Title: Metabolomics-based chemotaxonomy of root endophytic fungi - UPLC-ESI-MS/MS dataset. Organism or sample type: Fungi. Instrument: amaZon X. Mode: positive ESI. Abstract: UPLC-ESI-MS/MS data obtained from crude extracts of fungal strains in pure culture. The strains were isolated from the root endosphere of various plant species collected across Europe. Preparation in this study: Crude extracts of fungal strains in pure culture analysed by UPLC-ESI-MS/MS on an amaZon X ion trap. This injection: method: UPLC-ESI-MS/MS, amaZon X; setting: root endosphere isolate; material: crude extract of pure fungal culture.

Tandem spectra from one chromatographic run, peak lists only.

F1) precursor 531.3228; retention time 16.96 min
mass             abundance [%]
---------------------------------
163.0518         26
187.1414         30
188.9593         21
219.0504         20
220.0224         17
247.0399         27
261.3293         25
291.1088         21
333.1609         19
342.2620         35
349.1588         100
359.1584         18
362.8852         56
364.8544         21
403.2638         33
411.3020         20
417.1751         41
425.0027         34
427.1732         22
427.3979         33
458.2025         24
473.3653         89
474.3222         27
482.3061         18
483.2597         23
485.2963         71
486.2494         31
487.3160         71
502.3055         22
507.3362         18
512.3041         53
512.5238         21
513.3499         81
513.6033         39
515.3372         85
529.3955         58

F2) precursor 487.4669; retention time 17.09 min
mass             abundance [%]
---------------------------------
185.0952         15
229.0570         18
245.1605         20
256.0516         18
264.0229         14
278.2130         17
305.1318         67
306.1836         20
315.0893         44
319.0671         19
329.2824         14
359.3209         19
361.0949         26
362.2714         18
373.1494         15
375.2431         19
415.3036         20
425.1928         33
427.3333         16
429.3253         100
430.1655         14
433.1930         22
440.1130         22
440.7511         24
440.9622         15
441.2539         51
442.2585         35
445.1786         14
456.3368         16
467.3322         22
467.9593         15
468.2896         31
469.3127         57
470.3695         21
471.2213         38
485.3748         48

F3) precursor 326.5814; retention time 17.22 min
mass             abundance [%]
---------------------------------
184.1716         10
186.2076         100
187.2238         12

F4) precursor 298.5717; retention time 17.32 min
mass             abundance [%]
---------------------------------
238.0530         100
250.0210         25
251.0409         24
254.2091         41
255.0844         28
270.1768         11

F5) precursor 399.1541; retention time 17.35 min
mass             abundance [%]
---------------------------------
130.1105         20
131.1599         27
143.0100         18
147.1062         14
149.0133         25
157.0757         12
159.1076         33
170.8344         14
185.1128         11
199.0888         32
212.1320         13
217.0816         31
253.1706         21
255.1013         19
283.1153         12
296.2702         29
297.2092         11
299.0537         100
311.2498         95
314.1453         15
325.1466         11
327.2251         25
329.0723         18
330.2089         12
337.1894         13
339.1805         19
341.2928         77
342.2637         15
351.1205         15
355.1587         12
362.8596         16
379.0536         12
381.1026         25
382.3000         29
383.2235         33
397.2406         11

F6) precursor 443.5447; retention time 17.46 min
mass             abundance [%]
---------------------------------
142.9590         24
148.8969         27
161.0120         26
177.1261         56
184.9716         30
199.1864         27
227.0358         35
231.0146         28
245.2093         37
259.1327         35
260.7802         62
261.1066         91
271.1297         25
289.1468         26
302.1901         23
306.7810         80
308.7730         54
311.3410         60
327.1603         27
356.1781         32
357.3341         23
358.1179         34
374.0613         35
382.2893         28
383.2604         31
385.2583         100
387.1245         26
393.2418         26
397.1508         34
398.3361         27
399.1234         63
400.2037         37
415.2444         46
425.1316         32
426.7722         24
427.2567         38

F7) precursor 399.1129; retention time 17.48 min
mass             abundance [%]
---------------------------------
127.9906         10
140.0220         14
142.9154         15
147.1349         20
157.1098         23
183.0579         11
184.1114         12
187.0844         16
189.1017         11
199.0364         33
211.0935         10
217.0627         13
240.2406         18
245.0517         15
253.1431         12
270.2274         13
283.2026         32
296.2594         45
298.1774         15
299.0735         100
300.1450         21
310.2406         16
311.3218         58
315.1226         16
327.1855         18
339.1892         10
341.2175         45
353.4202         10
365.1157         12
368.1794         13
379.2201         27
380.0758         15
381.1642         24
381.9905         14
382.2935         13
383.2320         37

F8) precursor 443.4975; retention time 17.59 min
mass             abundance [%]
---------------------------------
185.0229         31
200.9716         25
261.0997         65
262.0945         27
265.0237         25
273.7735         30
275.8319         30
306.7992         95
308.8182         19
309.2385         30
311.3223         65
313.1819         28
314.2889         23
316.1814         25
329.1701         25
345.2686         22
354.8829         20
356.2784         39
357.1047         40
358.2623         22
358.9133         21
365.6579         17
374.2124         27
384.0956         47
384.2657         24
385.2325         73
386.2652         19
397.1141         32
398.9685         56
399.2235         100
406.7720         29
424.1515         25
425.2339         92
426.0849         18
438.7720         19
441.3462         30

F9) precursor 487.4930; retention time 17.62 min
mass             abundance [%]
---------------------------------
147.0040         26
176.9773         26
264.0959         25
276.1426         30
296.9594         17
298.1481         17
303.0670         18
305.0982         100
315.1917         33
319.0579         22
345.1199         26
367.2159         35
387.1681         17
395.2251         37
407.2452         34
415.1656         18
427.4132         22
428.2993         18
429.3734         73
430.3024         35
437.3063         26
439.3717         32
441.0781         46
441.2761         55
442.1785         44
442.5262         21
443.2962         32
446.0347         23
453.3031         18
456.2405         18
467.4751         20
468.2655         37
469.1994         25
470.0034         19
471.3651         17
485.4085         40

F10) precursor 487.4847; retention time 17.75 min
mass             abundance [%]
---------------------------------
148.9765         39
161.9923         27
177.0731         27
220.9906         36
245.1543         32
247.1512         26
264.0606         48
265.2128         29
273.2016         30
305.1116         100
315.1368         43
338.2352         33
339.3102         37
356.9906         26
360.1980         58
416.2264         33
427.2341         41
429.2879         47
430.2702         27
431.3578         40
441.2571         33
443.3451         69
444.4491         61
446.0121         33
446.3895         31
447.0671         28
457.0111         26
463.2744         29
466.1522         31
467.1449         32
467.7523         27
468.3675         26
469.2554         51
470.2447         61
471.3393         33
478.4888         52

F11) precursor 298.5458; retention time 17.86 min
mass             abundance [%]
---------------------------------
142.9907         25
172.0219         100
183.1466         29
217.9911         20
219.0217         57
223.0533         63
237.1153         42
239.0218         65
249.8923         7
255.0520         16
261.1459         12
267.3030         18
270.2092         24
279.1134         91
281.1157         100
284.8029         9
289.1183         51

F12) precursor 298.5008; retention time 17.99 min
mass             abundance [%]
---------------------------------
123.1467         25
144.8969         25
157.1778         20
158.0841         35
191.1464         41
204.9907         38
206.9904         20
253.1782         33
254.0842         75
257.7390         13
268.1741         59
270.1782         33
272.2092         57
273.7506         100
274.9904         56
279.1324         65
281.2738         29
284.7106         22
285.9925         25
294.8056         19
